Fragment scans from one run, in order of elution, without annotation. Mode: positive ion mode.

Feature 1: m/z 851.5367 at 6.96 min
strong (>30%): 851.5363
medium (5-30%): 87.0416 201.0854 217.9242 235.9391 268.9788 299.2574 397.2138 412.8948 567.0113 572.1116 583.3806 701.4779 805.5294 806.7650 809.9962 819.1913 847.6075
weak (<5%): 385.2800 480.6898 578.6967 604.8608 675.0375 690.9762 699.3919 703.1345 763.4312 814.1620

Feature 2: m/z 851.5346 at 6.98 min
strong (>30%): 851.5364
medium (5-30%): 87.0441 88.0475 245.9354 299.2518 318.1725 319.2142 497.1170 524.5457 529.0109 628.8876 659.4445 720.4770 747.4805 796.3888 805.5350 806.5216 808.0225 829.6600 831.4182 832.5892 846.5865 847.5846 848.5935 849.0411
weak (<5%): 159.1008 693.4531

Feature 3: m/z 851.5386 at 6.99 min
strong (>30%): 851.5393
medium (5-30%): 87.0423 187.1411 203.1165 209.1338 221.0263 292.9814 311.1945 401.2545 449.0569 465.0251 519.1368 571.1188 573.3831 575.3326 630.6221 661.1255 732.4783 734.0060 747.4782 805.5160 806.4628 806.5336 847.5798 848.5917

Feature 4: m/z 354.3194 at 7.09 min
strong (>30%): 331.3026 354.3209
medium (5-30%): 75.0250 76.0283 77.0050 78.0018 83.0817 93.0224 131.0884 131.9729 147.0875 149.0966 181.1236 183.1564 187.0634 218.1252 229.1931 253.2927 313.2936 314.2952 332.2978 336.3025 349.2616 349.3165
weak (<5%): 99.0601

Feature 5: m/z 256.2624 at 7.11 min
strong (>30%): 256.2600
medium (5-30%): 83.0854 90.0799 147.0932 157.1186 199.0700
weak (<5%): 142.1208 224.0732

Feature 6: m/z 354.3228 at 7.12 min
strong (>30%): 331.3036 354.3192
medium (5-30%): 75.0185 77.0033 78.0037 96.0130 107.0527 117.0718 118.0762 127.0931 128.1001 142.9658 159.1172 161.1000 177.1304 209.1870 251.1208 295.2781 313.2917 314.2927 331.3593 332.3141 338.3400 349.3080 352.2292 352.3307
weak (<5%): 85.0995 254.1066

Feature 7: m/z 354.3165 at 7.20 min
strong (>30%): 331.3023 354.3165
medium (5-30%): 75.0243 77.0062 77.0215 79.0228 93.0714 103.0718 113.0747 117.0732 121.0633 131.0901 141.1048 177.1645 193.1878 203.1806 250.0173 275.1133 295.2816 302.2381 303.3047 309.2608 313.0585 313.2903 332.3076 338.3323 349.3282 350.3260

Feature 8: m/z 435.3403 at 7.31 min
strong (>30%): 98.9837
medium (5-30%): 135.0794 152.9835 157.9952 164.9814 169.1959 194.9947 212.9707 229.2010 267.0587 267.1700 346.1549

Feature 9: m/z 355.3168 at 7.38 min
strong (>30%): 331.3019
medium (5-30%): 75.0230 85.0476 98.1007 99.0628 111.0622 113.9580 118.0705 132.0947 147.0809 148.1067 167.1055 257.2343 277.8058 313.2930 332.2995 333.3007 350.3133 353.1947 353.2800
weak (<5%): 79.0193 93.0348 98.8918 101.0459 107.0501 111.1107 167.1801 261.2178

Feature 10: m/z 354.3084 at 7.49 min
strong (>30%): 331.3050
medium (5-30%): 75.0287 76.0241 77.0024 77.0215 79.0069 85.0431 113.0772 129.0800 131.0850 133.0796 135.0832 147.0796 155.1231 204.8797 235.2019 295.2802 313.2902 332.2998 349.3138 351.8371
weak (<5%): 97.0967 127.0910 258.2112 335.2281

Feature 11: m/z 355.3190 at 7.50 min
strong (>30%): 313.2921 331.3056 332.3074
medium (5-30%): 75.0261 77.0249 95.0143 113.0312 113.1261 115.0582 123.0658 125.1291 131.0858 147.0834 192.9051 231.1748 253.2957 255.1136 267.2549 295.2790 303.3082 307.1609 313.2566 314.2926 333.2937 349.3329 353.1673 353.2864 355.3220

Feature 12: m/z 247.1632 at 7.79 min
strong (>30%): 124.0864
medium (5-30%): 124.1593 148.0870 165.1139 190.1149 206.1429

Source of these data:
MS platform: maXis
Study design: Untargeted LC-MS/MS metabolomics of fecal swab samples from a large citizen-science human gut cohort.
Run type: blank
Title: AmericanGut3K dataset
